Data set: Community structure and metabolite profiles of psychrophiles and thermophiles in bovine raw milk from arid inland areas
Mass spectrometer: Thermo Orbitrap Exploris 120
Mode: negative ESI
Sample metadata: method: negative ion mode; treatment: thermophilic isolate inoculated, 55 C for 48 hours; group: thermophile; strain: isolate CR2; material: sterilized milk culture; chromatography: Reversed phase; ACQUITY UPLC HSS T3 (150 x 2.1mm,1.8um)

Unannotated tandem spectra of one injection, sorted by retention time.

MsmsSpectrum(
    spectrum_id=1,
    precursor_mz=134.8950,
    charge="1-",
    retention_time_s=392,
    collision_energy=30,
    productMz=[134.8685,134.8951,134.9160,134.9221,134.9394],
    RelativeIntensity=[24,999,6,7,6]
)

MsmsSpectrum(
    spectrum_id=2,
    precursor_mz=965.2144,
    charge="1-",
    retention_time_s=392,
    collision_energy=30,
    productMz=[439.0590,459.0635,479.0689,480.0697,499.0744,517.0896,519.0829,520.0868,539.0889,540.0930,557.0963,559.0961,560.1011,579.1021,580.1058,599.1080,599.2318,600.1110,619.1158,619.2479,620.1201,639.1218,639.2556,640.1209,659.1270,659.2705,660.1293,679.1340,680.1414,699.1406,700.1461,719.1464,720.1533,739.1533,740.1575,759.1587],
    RelativeIntensity=[38,90,157,31,246,27,374,36,472,75,38,586,67,793,113,912,32,135,999,38,158,857,44,122,814,31,120,576,68,428,65,518,82,426,87,177]
)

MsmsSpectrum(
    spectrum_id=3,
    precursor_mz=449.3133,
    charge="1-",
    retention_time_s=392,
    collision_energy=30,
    productMz=[100.0714,108.0046,269.0372,270.0360,271.0345,275.1942],
    RelativeIntensity=[554,502,525,637,999,452]
)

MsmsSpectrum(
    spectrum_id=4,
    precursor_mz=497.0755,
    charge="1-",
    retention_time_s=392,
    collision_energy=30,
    productMz=[64.4738,89.5838,461.0997],
    RelativeIntensity=[398,354,999]
)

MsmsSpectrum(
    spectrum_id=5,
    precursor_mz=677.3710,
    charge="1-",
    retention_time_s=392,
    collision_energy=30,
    productMz=[108.0277,114.9657,230.2205,241.2183,255.2340,271.0624,312.1360,381.2089,407.1879,423.1829,425.1985,441.1896,476.1807,541.2395,608.3007,677.3709],
    RelativeIntensity=[12,13,13,23,16,39,17,37,91,24,66,18,16,25,29,999]
)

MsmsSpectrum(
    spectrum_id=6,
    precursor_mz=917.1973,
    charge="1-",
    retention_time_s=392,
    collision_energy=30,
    productMz=[103.0405,116.9293,241.8133,425.0432,445.0503,465.0541,466.0571,505.0744,531.0898,551.0880,552.0940,571.0975,572.1023,591.1042,592.1030,611.1129,612.1128,631.1121,632.1208,651.1248,671.1280,672.1273,691.1393,711.1586],
    RelativeIntensity=[352,999,214,471,311,271,452,349,234,539,317,418,257,518,443,615,513,377,294,330,415,348,288,271]
)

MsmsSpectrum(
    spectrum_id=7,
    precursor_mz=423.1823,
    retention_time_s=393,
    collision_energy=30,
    productMz=[200.9543,423.1808],
    RelativeIntensity=[23,999]
)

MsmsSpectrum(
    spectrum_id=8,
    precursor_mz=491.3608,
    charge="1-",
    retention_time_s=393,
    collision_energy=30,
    productMz=[433.2643,434.2663],
    RelativeIntensity=[999,141]
)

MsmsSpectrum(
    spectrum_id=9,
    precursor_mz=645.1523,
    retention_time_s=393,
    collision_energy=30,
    productMz=[107.8892,256.7305,338.1196,381.2113,399.0827,407.1866,419.0908,425.1992,512.1705,576.3118,627.5219],
    RelativeIntensity=[184,220,685,444,277,999,564,678,701,483,766]
)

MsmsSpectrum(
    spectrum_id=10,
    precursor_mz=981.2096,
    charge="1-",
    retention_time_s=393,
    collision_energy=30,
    productMz=[116.9292,283.2668,509.0603,510.0647,511.6787,595.0967,599.8287,615.0967,616.1075,635.1129,636.1143,655.1182,656.1221,675.1218,676.1266,695.1328,736.1423],
    RelativeIntensity=[374,368,568,497,427,555,429,644,645,652,728,678,999,601,542,783,465]
)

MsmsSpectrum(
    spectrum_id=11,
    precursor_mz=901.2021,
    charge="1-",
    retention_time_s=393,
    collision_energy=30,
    productMz=[113.0254,114.9344,116.9291,164.8623,279.2326,283.2652,303.2364,411.0803,415.0544,435.0577,455.0661,475.0770,495.0807,515.0898,516.0950,535.0958,536.0993,555.1017,556.1048,575.1085,576.1125,595.1156,596.1218,615.1209,616.1268,635.1276,636.1248,655.1353,656.1399,675.1387,676.1355,695.1455,696.1506,715.1553,842.5345,864.5892],
    RelativeIntensity=[49,89,175,50,42,49,45,43,61,92,205,329,505,517,65,748,52,895,116,990,122,999,104,842,90,634,67,465,40,648,43,422,44,84,128,61]
)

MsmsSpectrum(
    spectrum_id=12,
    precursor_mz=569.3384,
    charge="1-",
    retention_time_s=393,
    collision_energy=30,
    productMz=[283.2645,391.2352,392.2375,505.3246,523.3328],
    RelativeIntensity=[49,999,121,25,48]
)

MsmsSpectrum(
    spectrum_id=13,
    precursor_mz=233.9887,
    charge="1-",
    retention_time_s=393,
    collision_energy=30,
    productMz=[105.0217,233.9890],
    RelativeIntensity=[10,999]
)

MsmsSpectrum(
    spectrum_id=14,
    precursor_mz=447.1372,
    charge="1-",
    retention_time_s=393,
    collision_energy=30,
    productMz=[61.0386,195.1697,197.9891,268.9981,269.0342,270.0356,272.0432,393.1969],
    RelativeIntensity=[41,46,45,36,999,95,40,132]
)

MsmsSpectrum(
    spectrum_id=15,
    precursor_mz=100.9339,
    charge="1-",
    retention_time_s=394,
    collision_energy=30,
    productMz=[73.0298,100.9339],
    RelativeIntensity=[17,999]
)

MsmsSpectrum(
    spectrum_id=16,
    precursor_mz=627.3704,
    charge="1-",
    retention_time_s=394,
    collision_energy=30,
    productMz=[93.9232,323.0952,337.1124,407.1860,409.2105,490.2617,491.2520,518.3032,519.3062,543.2814,558.2971,567.8665,627.3718],
    RelativeIntensity=[6,17,10,27,8,9,9,19,13,8,7,8,999]
)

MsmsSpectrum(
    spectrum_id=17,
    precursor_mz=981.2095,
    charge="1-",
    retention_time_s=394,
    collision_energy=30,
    productMz=[103.0405,106.0393,134.8961,176.8564,180.1283,255.2282,409.8256,469.0476,471.0458,489.0575,509.0562,575.0925,595.0973,615.1027,616.1040,635.1148,636.1152,655.1200,656.1223,675.1294,676.1313,695.1293,715.1328,716.1403,735.1494,756.1464],
    RelativeIntensity=[525,271,298,306,276,303,265,355,276,456,346,311,397,599,444,525,666,999,757,520,491,490,407,445,425,438]
)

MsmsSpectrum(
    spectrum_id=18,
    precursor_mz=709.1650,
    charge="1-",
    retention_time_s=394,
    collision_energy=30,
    productMz=[78.9593,112.9860,152.9968,171.0066,241.2179,242.2216,255.2330,256.2375,274.8823,275.8792,276.8786,279.2338,323.0496,343.0547,363.0653,383.0686,388.9677,389.9689,390.9681,403.0757,406.9816,423.0817,424.0906,443.0883,463.0945,483.1016,503.1115,505.0556,523.1154,536.4948,541.2539,543.1198,567.2990,583.3028,651.3469,655.3406],
    RelativeIntensity=[119,144,210,106,903,492,440,350,476,90,143,180,110,143,167,382,728,355,357,551,111,521,98,999,658,386,219,104,696,92,601,201,178,624,308,176]
)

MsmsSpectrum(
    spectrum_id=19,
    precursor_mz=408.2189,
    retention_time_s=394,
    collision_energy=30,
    productMz=[136.9737,142.8289,229.0391,245.0811,272.0935,273.0763,284.1421,310.1469,311.1569,312.1385,324.1292,338.1179,338.1668,339.1508,340.1334,381.2087,391.2354,408.2197],
    RelativeIntensity=[10,11,15,16,196,98,29,17,81,34,13,29,12,78,44,14,124,999]
)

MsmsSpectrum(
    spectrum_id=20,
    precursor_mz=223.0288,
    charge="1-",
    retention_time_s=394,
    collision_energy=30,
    productMz=[55.3524,68.6951,78.4278,81.3990,223.0290],
    RelativeIntensity=[19,18,19,17,999]
)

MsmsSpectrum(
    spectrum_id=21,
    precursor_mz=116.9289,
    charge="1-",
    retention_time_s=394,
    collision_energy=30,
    productMz=[99.9262,116.9289],
    RelativeIntensity=[21,999]
)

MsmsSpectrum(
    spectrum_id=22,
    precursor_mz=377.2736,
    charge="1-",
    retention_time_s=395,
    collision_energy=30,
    productMz=[57.5352,73.7491,87.7194,103.3543,124.4701,146.8240],
    RelativeIntensity=[825,832,999,847,735,805]
)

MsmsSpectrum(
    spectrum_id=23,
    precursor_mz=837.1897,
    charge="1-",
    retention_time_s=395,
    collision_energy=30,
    productMz=[116.9291,122.0003,152.9961,241.0126,241.2189,247.7783,259.0236,266.7415,269.2458,281.2490,283.2654,341.3323,411.0632,431.0721,451.0789,471.0813,491.0901,492.9139,511.0984,531.1031,551.1096,571.1145,591.1213,611.1308,631.1332,785.6611,786.6359,818.3240,819.3176],
    RelativeIntensity=[233,147,140,222,157,139,212,150,190,217,127,153,169,228,368,617,551,137,780,896,999,709,596,730,608,211,150,155,169]
)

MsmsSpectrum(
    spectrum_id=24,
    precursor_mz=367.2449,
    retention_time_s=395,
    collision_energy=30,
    productMz=[66.0435,153.1413,231.0675,298.1218,328.6830,340.8529],
    RelativeIntensity=[467,730,999,711,584,488]
)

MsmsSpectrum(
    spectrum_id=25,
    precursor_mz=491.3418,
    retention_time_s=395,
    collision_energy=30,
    productMz=[433.2643,434.2653],
    RelativeIntensity=[999,139]
)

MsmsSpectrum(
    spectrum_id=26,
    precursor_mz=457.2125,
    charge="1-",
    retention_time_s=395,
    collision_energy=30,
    productMz=[235.2160,392.2365,393.1892,394.1942,410.2489,411.2466],
    RelativeIntensity=[67,629,999,119,375,426]
)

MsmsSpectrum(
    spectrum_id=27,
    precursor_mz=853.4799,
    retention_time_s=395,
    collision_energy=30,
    productMz=[94.9441,94.9812,148.9910,164.9862,206.9968,225.0080,303.2334,559.2600,567.0994,575.2542,607.1163,853.4792],
    RelativeIntensity=[10,7,6,17,6,131,5,38,5,37,6,999]
)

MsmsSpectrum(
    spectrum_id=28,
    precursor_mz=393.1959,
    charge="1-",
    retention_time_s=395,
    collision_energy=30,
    productMz=[130.0877,309.0783,324.1009,347.0121,375.1862,393.1964],
    RelativeIntensity=[7,10,11,7,11,999]
)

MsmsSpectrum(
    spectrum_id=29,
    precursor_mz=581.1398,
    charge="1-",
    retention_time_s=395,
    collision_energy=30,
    productMz=[90.9608,116.9289,250.9102,343.3865,400.4289,535.1403,552.0150],
    RelativeIntensity=[465,455,508,548,456,999,457]
)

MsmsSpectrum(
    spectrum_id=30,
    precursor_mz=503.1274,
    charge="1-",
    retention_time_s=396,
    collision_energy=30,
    productMz=[61.9888,251.0599,252.0618,281.0709,434.2646],
    RelativeIntensity=[55,999,57,936,50]
)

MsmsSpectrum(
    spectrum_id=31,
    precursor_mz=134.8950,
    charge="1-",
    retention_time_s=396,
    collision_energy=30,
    productMz=[134.8670,134.8951,134.9223,134.9395],
    RelativeIntensity=[19,999,7,6]
)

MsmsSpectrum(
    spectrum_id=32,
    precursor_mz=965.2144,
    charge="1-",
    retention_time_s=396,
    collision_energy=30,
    productMz=[116.9283,459.0711,463.0981,479.0685,499.0746,519.0837,539.0895,559.0941,567.6815,579.1008,580.1062,599.1075,600.1164,619.1133,620.1207,639.1204,640.1245,659.1300,679.1341,699.1383,719.1428,720.1492,739.1573,740.1551,759.1631,823.0468],
    RelativeIntensity=[84,71,65,92,205,349,499,582,74,728,100,999,72,995,152,878,100,933,731,487,519,106,399,92,219,77]
)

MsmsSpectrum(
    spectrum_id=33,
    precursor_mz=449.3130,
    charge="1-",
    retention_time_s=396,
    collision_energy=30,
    productMz=[63.3367,83.5979,91.7284,121.7421,149.7662,269.0344,271.0342],
    RelativeIntensity=[429,411,501,431,417,748,999]
)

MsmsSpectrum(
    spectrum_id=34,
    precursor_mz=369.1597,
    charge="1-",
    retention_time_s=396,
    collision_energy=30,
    productMz=[116.9291,168.9891,209.0672,323.1553,323.3326],
    RelativeIntensity=[84,161,88,205,999]
)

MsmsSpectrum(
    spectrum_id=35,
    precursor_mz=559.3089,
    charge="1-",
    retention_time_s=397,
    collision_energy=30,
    productMz=[241.9128,283.2636,355.7406,391.2376,392.2365,559.3107],
    RelativeIntensity=[422,642,459,999,417,571]
)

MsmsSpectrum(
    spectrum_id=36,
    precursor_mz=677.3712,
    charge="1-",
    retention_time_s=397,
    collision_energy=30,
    productMz=[140.0117,141.8566,180.8805,191.2050,241.2188,271.0619,338.1203,381.2102,407.1912,425.2001,541.2501,608.3000,677.3707],
    RelativeIntensity=[16,14,14,12,15,48,13,27,85,49,28,13,999]
)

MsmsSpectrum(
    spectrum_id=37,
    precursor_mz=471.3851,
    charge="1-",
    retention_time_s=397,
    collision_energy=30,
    productMz=[61.9886,378.1093,408.2283,471.3813],
    RelativeIntensity=[29,16,29,999]
)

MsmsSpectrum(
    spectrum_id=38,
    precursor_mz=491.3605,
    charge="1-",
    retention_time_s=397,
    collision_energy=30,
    productMz=[433.2644,434.2665],
    RelativeIntensity=[999,114]
)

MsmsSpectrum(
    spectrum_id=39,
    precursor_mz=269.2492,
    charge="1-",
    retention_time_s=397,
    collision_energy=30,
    productMz=[225.2229,269.2492],
    RelativeIntensity=[6,999]
)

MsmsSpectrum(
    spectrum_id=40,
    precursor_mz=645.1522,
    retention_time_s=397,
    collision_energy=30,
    productMz=[84.0079,127.1466,255.2344,271.0611,312.1356,338.1159,381.2071,399.0856,407.1876,409.2042,425.1973,479.1111,511.1630,512.1688,513.1651,576.3069,615.6608,627.5208],
    RelativeIntensity=[156,153,253,380,166,238,346,378,999,196,244,236,280,779,404,279,177,995]
)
